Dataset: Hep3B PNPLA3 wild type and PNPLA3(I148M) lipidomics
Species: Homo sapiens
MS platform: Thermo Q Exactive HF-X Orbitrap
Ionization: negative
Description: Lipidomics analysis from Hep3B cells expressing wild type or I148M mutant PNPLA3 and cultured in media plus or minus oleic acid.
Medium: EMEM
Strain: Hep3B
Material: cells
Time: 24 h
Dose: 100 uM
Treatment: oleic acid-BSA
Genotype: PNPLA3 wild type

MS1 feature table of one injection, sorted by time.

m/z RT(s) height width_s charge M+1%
249.0330 1231 2.4e5 15 - -
470.9717 1231 9.7e4 18 - -
436.9489 1231 8.9e4 19 - -
442.8937 1231 7.9e4 17 - -
667.6231 1231 7.6e4 21 - -
555.4981 1232 2.8e5 21 1 41
202.9283 1232 2.5e5 22 - -
485.4195 1232 1.1e5 21 1 34
581.5274 1232 7.7e4 22 - -
650.6534 1232 5.6e4 27 - -
582.8801 1232 5.5e4 17 - -
606.9469 1232 4.2e4 7 - -
536.8837 1233 2.0e5 18 - -
286.0266 1233 2.0e5 22 - -
274.9764 1233 1.8e5 19 - -
611.5615 1233 1.6e5 22 1 49
621.6189 1233 1.5e5 100 - -
234.9291 1233 6.7e4 22 - -
300.9018 1233 5.3e4 18 - -
640.5949 1233 5.2e4 22 - -
369.9645 1233 5.1e4 18 - -
248.7130 1233 5.0e4 17 - -
462.8795 1233 5.0e4 19 - -
664.6693 1233 4.7e4 21 - -
499.4352 1234 2.3e5 22 - -
248.8865 1234 2.3e5 8 - -
1005.8122 1234 1.5e5 6 1 84
584.5327 1234 1.1e5 22 - -
713.6197 1234 6.1e4 21 1 61
352.9877 1234 5.2e4 17 - -
216.9805 1234 3.8e4 22 - -
527.4665 1235 3.5e5 22 1 42
249.0295 1235 2.1e5 4 - -
248.9404 1235 1.1e5 22 - -
956.8645 1235 6.6e4 6 1 55
394.8916 1235 5.3e4 20 - -
793.6291 1235 4.9e4 17 - -
328.9033 1235 4.1e4 23 - -
402.9844 1236 1.5e5 20 - -
513.4510 1236 9.3e4 22 - -
979.7972 1236 8.9e4 9 1 73
677.6814 1236 7.9e4 27 - -
265.9504 1236 5.8e4 20 - -
202.9390 1236 5.8e4 20 - -
230.9312 1236 5.1e4 19 - -
387.1021 1236 5.0e4 22 - -
504.9361 1237 2.8e5 18 - -
656.8848 1237 1.3e5 19 - -
813.5974 1237 1.1e5 18 1 57
639.5927 1237 9.6e4 22 - -
930.8478 1237 7.2e4 5 1 80
231.9850 1237 7.0e4 10 - -
727.5991 1237 5.6e4 8 - -
426.4033 1237 4.9e4 26 - -
1007.8974 1237 4.8e4 5 - -
295.2274 1237 4.6e4 47 - -
250.1159 1237 4.5e4 13 - -
280.8982 1237 3.9e4 16 - -
572.9242 1237 3.7e4 7 - -
958.8795 1238 1.3e5 6 1 80
953.7810 1241 2.9e5 4 1 67
336.9414 1241 1.0e5 11 - -
919.7533 1241 8.0e4 5 1 61
1814.5576 1241 4.9e4 4 1 158
285.9085 1241 4.1e4 26 - -
268.9542 1243 4.4e4 22 - -
225.0072 1244 1.1e5 10 - -
893.7372 1245 4.6e4 4 - -
257.0517 1245 4.3e4 11 - -
955.7965 1246 2.5e5 5 1 58
404.9288 1246 1.1e5 14 1 22
217.0001 1246 3.9e4 8 - -
215.0044 1247 8.3e4 10 - -
851.7345 1247 8.1e4 4 - -
429.1500 1248 4.6e4 10 - -
373.0494 1249 4.6e4 21 - -
251.0919 1249 3.8e4 18 - -
267.0098 1249 2.0e5 15 - -
348.9538 1249 1.1e5 20 - -
214.4098 1249 7.9e4 12 - -
298.9570 1249 4.6e4 17 - -
981.8123 1249 3.8e4 9 1 92
328.9801 1249 3.8e4 21 - -
378.9181 1250 3.2e5 16 - -
204.9698 1250 1.7e5 15 - -
400.9089 1250 1.6e5 19 - -
240.9283 1250 5.1e4 13 - -
297.2432 1250 4.7e4 76 - -
503.8810 1250 4.1e4 6 - -
396.8909 1250 4.0e4 9 - -
316.9583 1250 3.9e4 14 - -
380.9603 1250 3.8e4 13 - -
233.9894 1250 3.7e4 19 - -
464.9546 1251 4.7e4 13 - -
525.4703 1251 4.7e4 19 - -
506.9814 1251 4.4e4 21 - -
326.1872 1251 3.7e4 21 - -
306.9188 1252 2.0e5 18 - -
286.0266 1252 1.8e5 21 - -
446.9054 1252 1.7e5 19 - -
514.8928 1252 1.3e5 17 - -
468.8960 1252 1.1e5 18 - -
308.9158 1252 7.0e4 14 - -
667.6237 1252 6.9e4 20 - -
471.4036 1252 5.7e4 19 - -
369.9646 1252 5.4e4 17 - -
367.9604 1252 5.1e4 19 - -
469.9126 1252 4.6e4 15 - -
248.7130 1252 4.4e4 13 - -
324.9681 1252 4.2e4 14 - -
714.6230 1252 4.1e4 8 - -
300.9017 1252 4.0e4 18 - -
462.8790 1252 3.9e4 13 - -
751.7159 1252 3.9e4 18 - -
538.9591 1253 1.1e5 17 - -
332.9217 1254 1.3e5 16 - -
394.8916 1254 3.8e4 12 - -
280.9663 1255 3.7e4 16 - -
317.9510 1256 8.7e4 16 - -
248.9695 1257 1.1e5 12 - -
436.9490 1257 1.1e5 18 - -
248.9843 1257 8.8e4 9 - -
248.9313 1257 7.8e4 17 - -
435.8936 1257 7.1e4 14 - -
368.8892 1257 6.1e4 14 - -
582.8799 1257 6.0e4 17 - -
430.9279 1257 5.0e4 20 - -
376.9033 1257 4.4e4 16 - -
265.9374 1257 4.3e4 7 - -
280.8983 1257 4.1e4 18 - -
291.0333 1257 3.9e4 13 - -
249.0353 1257 1.6e5 11 - -
402.9843 1257 1.6e5 19 1 13
297.0588 1257 4.5e4 19 - -
668.6264 1257 4.5e4 18 - -
504.8647 1257 4.4e4 8 - -
248.8890 1258 2.2e5 9 - -
274.9764 1258 2.0e5 17 - -
238.9314 1258 1.6e5 19 - -
250.1081 1258 1.3e5 13 - -
247.8198 1258 1.2e5 14 - -
442.8936 1258 1.0e5 16 - -
513.4512 1258 9.4e4 20 - -
296.8924 1258 8.2e4 17 - -
333.9377 1258 8.1e4 18 - -
248.9361 1258 7.7e4 8 - -
695.6544 1258 6.5e4 11 - -
265.9504 1258 4.5e4 14 - -
285.0314 1258 3.7e4 14 - -
504.9361 1259 3.4e5 17 1 12
555.4981 1259 3.3e5 20 1 36
536.8836 1259 1.7e5 18 - -
470.9716 1259 1.2e5 18 - -
584.5330 1259 9.6e4 20 1 18
430.0686 1259 8.4e4 21 - -
541.4832 1259 7.4e4 20 - -
597.5457 1259 5.9e4 12 - -
401.9251 1259 5.7e4 16 - -
248.9927 1259 5.2e4 23 - -
392.9559 1259 4.4e4 16 - -
723.6858 1259 4.4e4 11 1 67
488.8929 1259 4.3e4 15 - -
486.4223 1259 4.3e4 20 - -
396.9673 1259 4.3e4 19 - -
532.9420 1259 4.2e4 14 - -
460.9430 1259 4.2e4 13 - -
290.9483 1259 4.0e4 15 - -
546.9257 1259 3.9e4 6 - -
234.9291 1260 8.2e4 20 - -
352.9877 1260 4.2e4 12 - -
611.5615 1261 1.6e5 20 1 49
374.9063 1261 1.3e5 18 - -
649.6502 1261 1.2e5 46 - -
272.0192 1261 5.0e4 12 - -
443.0615 1261 4.1e4 10 - -
588.8972 1262 1.7e5 16 - -
410.9511 1262 5.5e4 12 - -
273.9802 1262 5.3e4 18 - -
578.8687 1262 4.9e4 10 - -
542.4855 1262 4.3e4 22 - -
646.8559 1262 4.3e4 7 - -
724.8724 1262 4.2e4 6 - -
813.5971 1263 2.7e5 7 1 58
735.5812 1263 1.8e5 15 1 42
797.6019 1263 1.5e5 6 1 56
793.6289 1263 1.1e5 5 - -
958.8799 1263 1.1e5 5 1 59
248.8839 1263 8.9e4 7 - -
762.6012 1263 8.7e4 16 1 48
510.8809 1263 7.6e4 8 - -
606.9469 1263 6.4e4 14 - -
572.9243 1263 6.0e4 12 - -
604.8712 1263 5.4e4 9 - -
556.8803 1263 4.3e4 15 - -
610.5610 1263 4.2e4 19 - -
624.8676 1263 4.0e4 12 - -
514.4540 1263 3.6e4 23 - -
583.5299 1264 2.0e5 20 - -
656.8848 1264 1.7e5 15 1 15
859.5864 1264 9.8e4 5 1 51
485.4195 1264 8.3e4 57 - -
1029.8717 1264 6.0e4 22 - -
719.5860 1264 6.0e4 10 1 49
672.8593 1264 4.2e4 7 - -
639.5925 1265 1.1e5 20 - -
713.6201 1265 8.1e4 19 1 43
407.1683 1265 6.6e4 20 - -
214.4146 1265 4.0e4 10 - -
249.0323 1266 2.0e5 8 - -
621.4747 1266 3.8e4 17 - -
357.0109 1266 6.2e4 4 - -
932.8628 1267 7.8e4 4 1 65
947.7838 1267 7.1e4 4 1 71
429.1502 1268 5.1e4 12 - -
404.9288 1269 9.4e4 11 - -
215.0045 1269 7.2e4 9 - -
402.8845 1269 3.9e4 20 - -
299.0261 1269 3.8e4 12 - -
336.9413 1270 8.4e4 12 - -
211.0971 1270 6.6e4 53 - -
960.8942 1270 5.4e4 5 1 83
257.0516 1270 4.5e4 11 - -
225.0071 1272 9.1e4 11 - -
921.7683 1272 4.5e4 5 - -
983.8285 1273 4.9e4 8 1 66
922.7724 1273 4.8e4 4 1 78
266.9321 1274 7.1e4 12 - -
371.9007 1274 4.2e4 9 - -
387.1022 1274 4.0e4 14 - -
248.9449 1275 2.4e5 11 - -
359.0705 1275 7.7e4 19 - -
248.8889 1276 1.9e5 14 - -
439.8880 1276 4.7e4 7 - -
240.9283 1276 4.2e4 10 - -
298.9571 1276 4.2e4 5 - -
400.9090 1277 1.4e5 11 - -
514.8925 1277 9.7e4 13 - -
650.6536 1277 6.6e4 39 - -
248.9275 1277 5.2e4 12 - -
556.8804 1277 5.1e4 9 - -
418.9587 1277 4.4e4 11 - -
368.8893 1277 3.9e4 10 - -
498.9159 1277 3.7e4 28 - -
468.8961 1278 1.1e5 12 - -
672.8591 1278 5.0e4 18 - -
430.9277 1278 4.5e4 13 - -
510.8807 1279 8.9e4 15 - -
582.8802 1279 6.3e4 16 - -
444.8906 1279 5.0e4 5 - -
249.0290 1280 9.9e4 10 - -
606.9469 1280 8.2e4 18 - -
469.9128 1280 5.7e4 15 - -
624.8678 1280 5.6e4 9 - -
724.8725 1280 5.0e4 18 - -
229.9054 1282 5.6e4 22 - -
206.9420 1282 4.5e4 30 - -
546.9261 1282 4.1e4 25 - -
596.9178 1282 3.8e4 13 - -
646.8562 1282 6.0e4 10 - -
715.6127 1282 5.9e4 16 - -
473.2822 1282 5.6e4 19 - -
352.9878 1282 4.4e4 22 - -
674.9339 1283 5.7e4 15 - -
597.5459 1283 4.8e4 28 - -
297.0588 1284 4.9e4 23 - -
735.5812 1285 2.1e5 15 1 48
462.3222 1285 4.8e4 30 - -
793.6287 1286 1.3e5 11 1 46
762.6010 1287 1.2e5 13 1 49
667.6238 1287 7.4e4 25 1 64
792.8594 1287 4.7e4 13 - -
777.6334 1287 3.9e4 10 - -
1095.8511 1287 3.9e4 10 - -
797.6022 1288 2.4e5 10 1 55
859.5870 1288 1.3e5 10 1 62
719.5858 1288 7.2e4 15 1 55
769.5701 1288 5.2e4 10 - -
843.5919 1288 4.8e4 12 1 62
294.9499 1290 2.8e5 29 - -
203.9404 1291 4.1e4 31 - -
300.9016 1291 3.9e4 15 - -
985.8445 1292 1.5e5 5 1 73
248.9697 1292 1.0e5 11 - -
248.9360 1292 7.1e4 13 - -
960.8954 1292 5.6e4 4 - -
357.0110 1292 4.4e4 13 - -
396.9674 1292 3.9e4 16 - -
378.9181 1293 2.5e5 30 - -
248.9271 1293 5.5e4 14 - -
371.0443 1293 4.9e4 9 - -
371.9009 1293 4.6e4 35 - -
439.8881 1294 3.7e4 14 - -
250.9641 1295 3.0e5 13 - -
248.8877 1295 2.2e5 15 - -
238.9315 1295 1.6e5 106 - -
204.9698 1295 1.5e5 11 - -
249.0359 1295 1.4e5 5 - -
248.9403 1295 1.0e5 12 - -
359.0705 1295 6.6e4 12 - -
240.9283 1295 4.6e4 15 - -
248.9479 1296 2.6e5 13 - -
536.8836 1296 1.9e5 15 - -
214.4122 1296 7.9e4 13 - -
959.8275 1296 6.8e4 4 1 71
407.1685 1296 5.3e4 30 - -
514.4542 1296 3.9e4 28 - -
250.1084 1297 8.6e4 13 - -
296.8925 1297 8.3e4 15 - -
247.8195 1297 8.2e4 12 - -
541.4832 1297 7.2e4 30 - -
457.3881 1297 6.6e4 30 - -
401.9251 1297 6.4e4 14 - -
249.0289 1298 1.6e5 7 - -
348.9537 1298 9.1e4 30 - -
333.9377 1298 7.6e4 15 - -
430.0688 1298 7.4e4 30 - -
612.5639 1298 6.9e4 28 - -
367.9604 1298 6.7e4 14 - -
373.0497 1298 6.0e4 12 - -
273.9802 1298 4.9e4 26 - -
499.4352 1298 2.7e5 30 1 44
274.9764 1298 2.2e5 28 - -
300.9748 1298 1.8e5 182 - -
442.8937 1298 1.1e5 10 - -
695.6545 1298 7.3e4 22 1 64
227.9814 1298 6.2e4 14 - -
569.5144 1298 5.9e4 22 - -
214.4143 1298 5.8e4 7 - -
557.5024 1298 3.6e4 9 - -
656.8847 1299 2.1e5 9 - -
640.5948 1299 5.0e4 24 - -
723.6853 1299 4.4e4 30 - -
672.8591 1299 4.1e4 5 - -
330.0356 1299 4.0e4 22 - -
503.9351 1299 4.0e4 15 - -
813.5971 1300 2.2e5 8 - -
797.6019 1300 1.2e5 7 1 54
538.9592 1300 1.2e5 29 - -
762.6015 1300 9.7e4 7 - -
510.8809 1300 9.2e4 7 - -
859.5872 1300 7.3e4 5 1 68
674.9338 1300 6.5e4 6 - -
604.8710 1300 5.9e4 6 - -
410.9512 1300 5.7e4 26 - -
640.9112 1300 4.5e4 25 - -
572.9237 1301 6.5e4 9 - -
364.8791 1301 4.5e4 26 - -
532.9422 1301 3.9e4 30 - -
280.8982 1302 5.9e4 29 - -
748.6188 1302 5.1e4 32 - -
265.9504 1302 4.6e4 16 - -
392.9559 1302 4.5e4 20 - -
242.9944 1303 4.1e4 5 - -
317.9510 1304 7.1e4 31 - -
999.8592 1305 4.0e4 4 1 69
362.9408 1306 7.3e4 27 - -
404.9289 1306 5.8e4 7 - -
336.9415 1306 4.1e4 10 - -
720.7317 1308 4.9e4 18 - -
615.5022 1308 4.4e4 17 - -
325.1840 1309 1.5e5 254 - -
551.5406 1309 1.5e5 18 1 38
677.6813 1309 1.3e5 41 1 54
663.6656 1309 9.8e4 13 - -
486.9965 1309 8.5e4 8 - -
761.7749 1309 6.7e4 9 - -
511.4729 1309 6.7e4 8 - -
531.4080 1309 6.2e4 15 1 37
594.5907 1309 5.8e4 8 - -
775.7906 1309 5.3e4 9 1 48
312.1718 1309 4.0e4 91 - -
486.0026 1309 3.8e4 24 - -
249.0294 1310 8.3e4 5 - -
280.8982 1310 4.9e4 20 - -
460.9431 1310 4.6e4 18 - -
789.8068 1310 4.3e4 15 1 55
506.9815 1310 4.3e4 7 2 46
390.8808 1310 3.9e4 11 - -
470.9716 1311 1.4e5 17 - -
297.1527 1311 8.4e4 133 - -
539.5047 1311 5.3e4 9 - -
334.9970 1312 2.0e5 32 - -
593.5877 1312 1.3e5 22 - -
691.6967 1312 1.2e5 9 1 55
241.9958 1312 1.2e5 7 - -
705.7127 1312 1.1e5 16 1 54
607.6032 1312 1.1e5 13 1 39
733.7437 1312 9.3e4 9 1 48
559.4392 1312 7.3e4 10 1 48
498.1530 1312 7.3e4 9 1 29
242.9944 1312 6.5e4 5 - -
747.7593 1312 5.7e4 10 - -
587.4711 1312 4.7e4 17 - -
830.5912 1312 4.1e4 22 1 56
486.9456 1312 3.7e4 17 - -
673.4807 1312 3.7e4 14 1 52
402.9843 1313 2.0e5 33 - -
311.1685 1313 1.9e5 254 - -
332.9217 1313 1.3e5 32 - -
339.1996 1313 9.8e4 73 - -
